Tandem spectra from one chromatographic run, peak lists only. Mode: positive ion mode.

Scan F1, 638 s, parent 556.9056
VERY STRONG (50-100%): 269.309, 283.269, 286.088, 300.296, 308.901, 311.294, 311.353, 352.214, 352.910, 383.211, 391.203, 405.265, 409.256, 427.204, 430.388, 488.440, 513.349, 517.951, 527.336, 554.638, 554.862, 555.270

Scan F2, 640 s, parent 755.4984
MEDIUM (5-20%): 119.086, 157.102, 165.094, 178.088, 184.075, 227.953, 266.068, 314.174, 500.399, 566.968, 579.760, 614.552, 644.427, 667.518, 688.496, 734.133, 751.365, 752.526
STRONG (20-50%): 620.535, 621.534, 687.496
VERY STRONG (50-100%): 619.525

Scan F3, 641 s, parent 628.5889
STRONG (20-50%): 166.105, 193.079, 202.955, 226.945, 279.187, 298.331, 311.299, 312.303, 319.189, 319.264, 339.270, 354.150, 434.877, 459.415, 531.500, 540.526, 542.545, 560.518, 585.531, 624.652, 626.575
VERY STRONG (50-100%): 628.585

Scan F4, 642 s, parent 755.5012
MEDIUM (5-20%): 158.962, 184.071, 226.954, 279.091, 290.106, 296.304, 354.218, 403.262, 487.114, 492.943, 596.532, 611.982, 619.107, 619.645, 620.601, 621.531, 668.690, 689.496, 753.436, 753.665
VERY STRONG (50-100%): 619.523, 620.528

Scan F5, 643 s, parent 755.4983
MEDIUM (5-20%): 158.962, 164.012, 167.027, 184.074, 214.136, 263.240, 268.911, 379.917, 404.197, 434.927, 581.280, 585.570, 617.377, 620.605, 687.501, 687.674, 688.479, 753.647, 755.490
STRONG (20-50%): 621.529
VERY STRONG (50-100%): 619.528, 620.529

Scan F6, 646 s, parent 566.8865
MEDIUM (5-20%): 167.076, 198.044, 209.905, 227.955, 233.239, 263.117, 283.263, 284.260, 284.335, 285.302, 294.943, 313.050, 314.326, 323.157, 362.293, 411.217, 563.371
STRONG (20-50%): 158.964, 311.293, 312.324
VERY STRONG (50-100%): 226.952, 284.293

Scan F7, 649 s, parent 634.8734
MEDIUM (5-20%): 69.990, 148.004, 149.156, 193.087, 206.124, 207.102, 227.949, 294.934, 311.290, 312.302, 321.236, 329.270, 362.946, 363.293, 368.826, 403.246, 443.346, 552.293, 566.466, 632.588
STRONG (20-50%): 158.964
VERY STRONG (50-100%): 226.952

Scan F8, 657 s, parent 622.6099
MEDIUM (5-20%): 158.962, 203.060, 216.924, 313.328, 329.238, 352.901, 365.337, 366.918, 393.242, 422.105, 485.710, 619.407, 619.521, 619.541, 620.412, 620.515, 620.582, 620.706
STRONG (20-50%): 311.297, 312.305, 338.339
VERY STRONG (50-100%): 622.612

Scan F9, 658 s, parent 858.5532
MEDIUM (5-20%): 174.935, 242.924, 263.126, 263.162, 267.087, 311.925, 340.308, 379.905, 578.291, 598.515, 651.876, 755.558, 856.629
STRONG (20-50%): 186.115, 226.953, 378.902, 731.475, 789.551, 791.572, 794.839, 855.797
VERY STRONG (50-100%): 790.569

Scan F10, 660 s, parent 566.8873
MEDIUM (5-20%): 194.209, 213.003, 216.913, 218.201, 228.956, 238.078, 283.263, 284.292, 285.309, 294.981, 297.998, 298.912, 308.346, 311.296, 312.321, 313.324, 366.911, 563.356, 564.419, 564.933
STRONG (20-50%): 158.965
VERY STRONG (50-100%): 226.951

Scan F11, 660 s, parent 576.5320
MEDIUM (5-20%): 135.079, 135.119, 154.177, 179.191, 217.233
STRONG (20-50%): 103.055, 145.108, 158.962, 159.116, 161.122, 193.187, 226.952, 228.224, 231.215, 258.223, 275.239, 292.272, 293.275, 532.446
VERY STRONG (50-100%): 257.229, 274.254, 284.299

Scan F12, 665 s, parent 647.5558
STRONG (20-50%): 117.072, 138.011, 158.111, 161.129, 181.081, 182.975, 193.965, 243.945, 257.221, 283.219, 292.274, 300.058, 367.242, 392.299, 407.170, 441.150, 490.456, 524.453, 600.507, 611.396, 645.590
VERY STRONG (50-100%): 647.552

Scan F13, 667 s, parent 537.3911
MEDIUM (5-20%): 125.098, 136.051, 147.117, 158.960, 227.956, 229.735, 256.258, 257.269, 284.294, 298.917, 325.069, 327.393, 343.088, 383.200, 405.290, 422.200, 461.264, 463.419, 471.284, 499.319, 535.489
VERY STRONG (50-100%): 537.398

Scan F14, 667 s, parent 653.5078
STRONG (20-50%): 109.066, 125.110, 133.081, 158.963, 175.033, 224.159, 240.244, 243.939, 277.200, 278.198, 298.098, 337.931, 349.699, 364.299, 383.184, 513.426, 570.550, 585.373, 588.385, 651.986
VERY STRONG (50-100%): 226.952, 653.513

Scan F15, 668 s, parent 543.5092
MEDIUM (5-20%): 206.062, 256.261, 284.295, 299.112, 540.485
STRONG (20-50%): 134.022, 156.139, 180.982, 226.947, 230.942, 289.134, 356.227, 363.214, 405.338, 432.260, 471.435, 500.332, 501.263, 541.543, 541.859, 541.901
VERY STRONG (50-100%): 543.516

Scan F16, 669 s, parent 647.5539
MEDIUM (5-20%): 175.061, 293.268, 392.309, 463.458, 591.462, 645.367
STRONG (20-50%): 158.968, 243.942, 245.173, 294.930, 306.940, 364.264, 372.268, 379.204, 393.319, 409.243, 444.897, 459.254, 467.861, 562.493, 576.476
VERY STRONG (50-100%): 647.557

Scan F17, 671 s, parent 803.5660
STRONG (20-50%): 59.023, 138.090, 144.105, 147.093, 643.603, 645.568, 743.499, 801.519
VERY STRONG (50-100%): 115.143, 136.113, 139.082, 139.096, 140.108, 142.157, 143.083, 184.070, 430.909, 624.593, 625.588, 665.566, 800.639, 803.569

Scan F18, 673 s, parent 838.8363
MEDIUM (5-20%): 88.975, 124.967, 174.052, 175.810, 176.137, 239.892, 246.196, 256.265, 363.923, 414.742, 768.488
STRONG (20-50%): 175.120, 177.139, 184.071, 226.950, 498.903, 566.893, 766.469, 767.477
VERY STRONG (50-100%): 173.076, 362.927, 430.915

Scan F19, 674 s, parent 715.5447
STRONG (20-50%): 163.145, 164.011, 165.053, 242.922, 243.948, 294.926, 335.213, 404.845, 416.883, 416.932, 434.334, 465.288, 614.563, 648.560, 655.461, 670.466, 713.708, 713.957
VERY STRONG (50-100%): 226.950, 339.287, 645.534, 647.558

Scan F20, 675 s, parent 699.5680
MEDIUM (5-20%): 90.975, 113.135, 119.958, 122.148, 158.964, 184.073, 205.112, 307.152, 311.256, 311.297, 430.914, 509.517, 577.469, 588.505, 635.466, 696.595, 697.626, 697.672
STRONG (20-50%): 294.947, 699.578
VERY STRONG (50-100%): 226.950, 362.928

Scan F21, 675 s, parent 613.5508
MEDIUM (5-20%): 158.963, 179.178, 226.966, 253.214, 262.109, 271.209, 283.264, 284.295, 305.165, 311.279, 317.242, 366.892, 371.183, 429.316, 438.310, 475.559, 547.536, 610.570, 611.387
STRONG (20-50%): 270.975, 611.535
VERY STRONG (50-100%): 613.554

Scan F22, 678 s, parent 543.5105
STRONG (20-50%): 67.890, 108.059, 135.018, 136.002, 195.055, 213.023, 270.970, 284.258, 284.295, 285.288, 288.158, 311.293, 343.132, 387.314, 487.355, 523.520, 540.364, 540.534, 540.850, 541.329, 541.461
VERY STRONG (50-100%): 543.505

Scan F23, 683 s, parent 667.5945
STRONG (20-50%): 132.985, 256.964, 257.065, 301.162, 309.300, 312.291, 327.174, 328.322, 362.923, 496.287, 524.476, 602.410, 635.893, 664.564, 664.608, 665.493
VERY STRONG (50-100%): 121.015, 226.951, 283.260, 311.294, 339.201, 665.570

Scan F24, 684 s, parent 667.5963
MEDIUM (5-20%): 164.010, 294.936, 318.269, 335.234, 366.294, 373.301, 382.361, 387.166, 391.321, 400.260, 422.886, 529.448, 564.437, 664.525, 665.828
STRONG (20-50%): 226.952, 283.268, 295.305, 311.296, 312.301, 665.557
VERY STRONG (50-100%): 667.596

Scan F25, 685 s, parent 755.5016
MEDIUM (5-20%): 159.970, 362.917, 375.876, 428.233, 429.328, 432.251, 463.269, 500.283, 553.476, 619.201, 691.494, 752.468, 752.630, 753.670
STRONG (20-50%): 158.975, 255.005, 362.281, 371.186, 430.937, 685.453, 753.728
VERY STRONG (50-100%): 619.535

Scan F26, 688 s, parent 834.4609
MEDIUM (5-20%): 117.093, 158.964, 159.967, 213.008, 328.214, 392.277, 407.972, 431.930, 541.302, 742.569
STRONG (20-50%): 184.071, 294.938, 498.890, 566.889, 619.527, 766.545, 767.478
VERY STRONG (50-100%): 226.950, 362.926, 430.914, 766.473, 832.621

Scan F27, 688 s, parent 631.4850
WEAK (0-5%): 162.944, 284.301, 347.255, 357.143, 508.134, 629.614
MEDIUM (5-20%): 90.867, 95.998, 157.117, 158.963, 227.954, 290.275, 294.944, 311.295, 362.927, 430.918, 561.426, 629.495, 629.538, 631.493
STRONG (20-50%): 563.465
VERY STRONG (50-100%): 226.951

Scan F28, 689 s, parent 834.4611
MEDIUM (5-20%): 120.938, 175.151, 227.956, 270.976, 286.731, 489.271, 577.225, 692.837, 832.601, 832.616
STRONG (20-50%): 184.073, 284.258, 431.920, 498.900, 566.888, 764.523, 767.485, 790.569
VERY STRONG (50-100%): 226.952, 362.927, 430.911, 766.474

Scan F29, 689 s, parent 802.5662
STRONG (20-50%): 90.996, 107.966, 136.118, 166.100, 183.878, 392.877, 489.896, 566.940, 618.498, 634.884, 665.568, 682.425, 692.851, 739.699, 743.498, 781.511
VERY STRONG (50-100%): 184.065, 226.951, 362.923, 430.912, 743.485, 802.574

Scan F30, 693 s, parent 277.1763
STRONG (20-50%): 123.960, 149.114, 151.952, 171.973, 257.081
VERY STRONG (50-100%): 212.020

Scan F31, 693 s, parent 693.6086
STRONG (20-50%): 115.086, 119.088, 142.945, 157.097, 218.924, 232.140, 269.303, 271.016, 326.070, 362.327, 379.266, 397.368, 411.354, 534.849, 551.527, 579.081, 624.489, 625.583, 690.663, 691.553
VERY STRONG (50-100%): 184.073, 216.922

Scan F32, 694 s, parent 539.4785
STRONG (20-50%): 63.080, 123.038, 134.999, 159.123, 200.954, 202.988, 243.932, 256.265, 257.262, 260.812, 283.256, 283.283, 284.301, 287.304, 300.910, 423.263, 427.192, 474.423, 536.589
VERY STRONG (50-100%): 226.953, 250.191, 539.484

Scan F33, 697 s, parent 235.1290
STRONG (20-50%): 151.854, 187.877, 197.881
VERY STRONG (50-100%): 215.118

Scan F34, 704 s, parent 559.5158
STRONG (20-50%): 123.038, 135.000, 158.967, 216.920, 225.181, 232.895, 237.118, 253.138, 283.266, 307.040, 311.296, 312.295, 362.932, 499.442, 501.395, 516.476, 547.815, 557.435, 557.480, 557.526
VERY STRONG (50-100%): 226.956, 559.521

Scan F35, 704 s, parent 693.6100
STRONG (20-50%): 75.873, 106.976, 157.099, 158.962, 195.152, 216.917, 225.106, 254.285, 311.296, 313.282, 379.362, 398.346, 415.372, 554.464, 691.448, 691.527
VERY STRONG (50-100%): 115.087, 184.074, 226.951, 379.323, 397.343, 693.614

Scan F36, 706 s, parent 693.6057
STRONG (20-50%): 115.085, 158.966, 173.968, 184.074, 216.915, 216.927, 218.919, 265.280, 273.181, 311.290, 362.920, 379.328, 379.361, 501.521, 549.520, 559.468, 690.571, 691.183, 691.518, 691.612, 693.613
VERY STRONG (50-100%): 226.951

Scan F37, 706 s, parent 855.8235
STRONG (20-50%): 158.968, 161.129, 164.915, 193.123, 208.148, 244.931, 294.933, 309.968, 325.083, 379.923, 430.908, 436.953, 447.899, 502.894, 639.127, 790.576, 852.537, 852.781, 853.571
VERY STRONG (50-100%): 226.952, 362.924, 791.572

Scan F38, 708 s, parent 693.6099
STRONG (20-50%): 115.087, 133.093, 226.950, 282.306, 298.905, 352.902, 378.263, 380.313, 407.241, 418.061, 423.107, 454.487, 509.502, 521.487, 623.454, 690.529, 690.722
VERY STRONG (50-100%): 184.074, 218.918, 397.344, 690.675, 693.616

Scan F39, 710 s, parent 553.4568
MEDIUM (5-20%): 141.046, 161.093, 216.920, 217.086, 225.109, 227.980, 268.309, 305.234, 313.176, 381.278, 466.248, 485.350, 516.774, 550.471, 551.255, 551.372, 551.503, 551.629
STRONG (20-50%): 158.969, 226.950, 311.302
VERY STRONG (50-100%): 553.455

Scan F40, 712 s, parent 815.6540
MEDIUM (5-20%): 198.080, 430.922, 521.405, 544.008, 597.323, 749.523
STRONG (20-50%): 146.982, 158.965, 226.953, 256.268, 362.923, 378.259, 406.948, 535.295, 535.511, 591.422, 656.617, 665.366, 750.503, 813.799
VERY STRONG (50-100%): 813.566, 815.656

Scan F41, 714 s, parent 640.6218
MEDIUM (5-20%): 90.035, 109.099, 226.948, 232.902, 250.153, 301.221, 312.306, 313.336, 339.329, 356.358, 365.195, 391.304, 393.303, 407.310, 439.185, 540.638, 577.909, 604.585, 620.618, 638.562
STRONG (20-50%): 311.295
VERY STRONG (50-100%): 640.630

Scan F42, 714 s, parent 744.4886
STRONG (20-50%): 158.964, 166.018, 211.155, 270.973, 309.167, 350.187, 359.271, 362.931, 406.941, 472.904, 530.461, 581.520, 604.464, 605.476, 653.446, 667.200, 681.247
VERY STRONG (50-100%): 184.071, 226.947, 676.622, 701.452, 744.492

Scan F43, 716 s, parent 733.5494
STRONG (20-50%): 90.981, 153.080, 158.964, 197.113, 242.255, 363.172, 421.877, 462.987, 463.231, 473.388, 484.978, 498.898, 555.078, 598.365, 619.370, 716.329, 730.576
VERY STRONG (50-100%): 197.074, 226.949, 362.927, 665.569, 695.530

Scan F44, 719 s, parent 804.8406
MEDIUM (5-20%): 158.973, 256.262, 302.171, 420.882, 601.176, 681.107, 702.864, 725.108, 742.500, 767.596, 770.852
STRONG (20-50%): 242.924, 268.960, 430.920, 439.164, 566.879, 589.881, 640.623, 641.629, 801.631, 802.575
VERY STRONG (50-100%): 226.953

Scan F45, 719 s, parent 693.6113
STRONG (20-50%): 115.086, 125.127, 184.074, 186.080, 217.928, 226.971, 266.250, 269.956, 309.254, 319.140, 353.993, 354.902, 361.321, 362.923, 397.344, 406.949, 481.223, 503.938, 505.354, 690.444
VERY STRONG (50-100%): 226.948, 379.327

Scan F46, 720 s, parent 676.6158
STRONG (20-50%): 158.965, 228.954, 232.125, 270.996, 310.911, 362.926, 368.315, 381.283, 493.845, 536.529, 542.924, 573.252, 589.867, 666.686, 671.595, 673.390, 673.901, 674.631
VERY STRONG (50-100%): 226.950, 311.262, 607.452, 676.622

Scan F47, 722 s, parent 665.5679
MEDIUM (5-20%): 149.059
STRONG (20-50%): 107.038, 118.997, 133.086, 153.006, 283.256, 294.938, 311.307, 327.231, 330.217, 339.340, 362.926, 366.370, 392.294, 430.918, 449.212, 464.306, 652.191, 652.958, 663.654
VERY STRONG (50-100%): 226.948, 665.571

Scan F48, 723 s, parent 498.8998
MEDIUM (5-20%): 63.916, 90.089, 90.981, 104.857, 156.988, 203.060, 212.237, 226.999, 241.262, 255.158, 258.297, 298.905, 312.294, 438.060, 496.337, 497.261, 497.316, 497.378
STRONG (20-50%): 227.954, 230.244
VERY STRONG (50-100%): 158.964, 226.950

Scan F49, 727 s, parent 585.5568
STRONG (20-50%): 132.089, 227.956, 242.929, 268.308, 270.983, 283.258, 284.264, 284.314, 311.289, 312.294, 336.036, 385.172, 387.854, 389.262, 518.489, 529.457, 583.390, 583.543, 583.583
VERY STRONG (50-100%): 158.964, 226.953, 585.552

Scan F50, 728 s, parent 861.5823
STRONG (20-50%): 99.044, 158.963, 173.138, 183.781, 209.082, 226.960, 264.982, 304.220, 375.167, 387.287, 414.414, 423.238, 431.309, 453.238, 463.911, 517.412, 528.945, 738.245, 790.550, 859.519, 859.599
VERY STRONG (50-100%): 861.575

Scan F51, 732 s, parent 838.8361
MEDIUM (5-20%): 53.005, 118.085, 244.172, 253.195, 254.304, 262.093, 279.086, 297.093, 431.914, 499.913, 570.066, 634.874, 767.477, 781.818, 835.738, 835.759, 835.836
STRONG (20-50%): 294.937, 498.904
VERY STRONG (50-100%): 226.951, 362.926, 430.913

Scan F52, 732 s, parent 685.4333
MEDIUM (5-20%): 106.073, 149.131, 177.043, 219.214, 226.951, 232.144, 263.121, 265.955, 266.289, 279.270, 311.291, 325.266, 412.853, 429.341, 431.330, 523.247, 624.926, 683.430, 683.583
STRONG (20-50%): 111.117, 683.617
VERY STRONG (50-100%): 685.434

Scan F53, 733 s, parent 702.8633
WEAK (0-5%): 94.894, 166.057, 226.900, 226.994, 293.285, 509.525, 533.355, 565.889, 577.326, 636.580, 637.508, 700.506, 701.308
MEDIUM (5-20%): 118.077, 158.961, 184.073, 227.955, 294.938, 362.926, 430.919, 700.646
VERY STRONG (50-100%): 226.951

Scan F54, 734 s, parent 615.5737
MEDIUM (5-20%): 229.201, 376.193, 377.227, 558.518
STRONG (20-50%): 219.139, 224.135, 226.950, 227.953, 286.280, 298.912, 318.305, 426.202, 475.776, 516.391, 545.434, 547.415, 555.673, 612.356, 613.343, 613.557
VERY STRONG (50-100%): 612.543, 615.580

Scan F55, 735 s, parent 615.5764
MEDIUM (5-20%): 123.038, 204.955, 237.186, 582.315
STRONG (20-50%): 177.085, 230.920, 240.243, 311.290, 312.332, 349.256, 465.214, 482.689, 519.871, 570.982, 584.371, 596.526, 612.473, 613.345, 613.467, 613.534, 613.605
VERY STRONG (50-100%): 615.579

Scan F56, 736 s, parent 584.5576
STRONG (20-50%): 52.980, 107.972, 158.972, 175.944, 226.950, 242.939, 264.086, 270.996, 298.331, 312.299, 313.282, 325.241, 375.282, 439.009, 499.407, 577.483, 582.344, 582.378, 582.440, 584.564
VERY STRONG (50-100%): 283.262, 311.294

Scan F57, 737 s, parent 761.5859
STRONG (20-50%): 146.985, 158.998, 164.005, 193.112, 216.916, 249.160, 352.897, 420.887, 421.898, 451.372, 473.903, 476.357, 487.364, 576.403, 599.528, 697.597, 720.519, 759.647, 760.069, 761.582
VERY STRONG (50-100%): 226.954, 759.568

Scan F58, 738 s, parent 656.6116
STRONG (20-50%): 111.898, 116.075, 158.967, 189.092, 216.919, 225.996, 283.273, 312.298, 318.301, 335.205, 341.130, 354.334, 367.913, 374.316, 447.384, 497.054, 498.509, 567.447, 653.586
VERY STRONG (50-100%): 311.296, 591.499, 656.610

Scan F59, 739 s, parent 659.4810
MEDIUM (5-20%): 135.004, 160.967, 236.237, 302.215, 313.194, 319.292, 362.928, 366.906, 391.376, 430.920, 445.357, 593.969, 627.577, 655.587, 657.401
STRONG (20-50%): 226.949, 311.291, 593.503, 656.610, 657.626
VERY STRONG (50-100%): 591.492, 592.496

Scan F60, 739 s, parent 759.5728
MEDIUM (5-20%): 123.040, 184.072, 354.914, 362.920, 411.341, 412.948, 419.266, 531.486, 555.461, 618.186, 664.006, 691.568, 693.578, 696.347, 704.506, 718.976, 720.481, 757.487, 757.645
STRONG (20-50%): 226.949, 352.893
VERY STRONG (50-100%): 759.572

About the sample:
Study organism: Bryozoan and Tunicates
Acquired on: maXis
Study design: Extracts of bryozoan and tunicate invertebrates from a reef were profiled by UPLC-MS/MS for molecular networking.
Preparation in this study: Invertebrate extracts analysed by UPLC-MS/MS on a maXis instrument.
Sample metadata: method: UPLC-MS/MS, maXis; material: invertebrate extract (bryozoan or tunicate)
Dataset: Moorea Reef Invertebrate Interactions UPLC MS/MS
Repository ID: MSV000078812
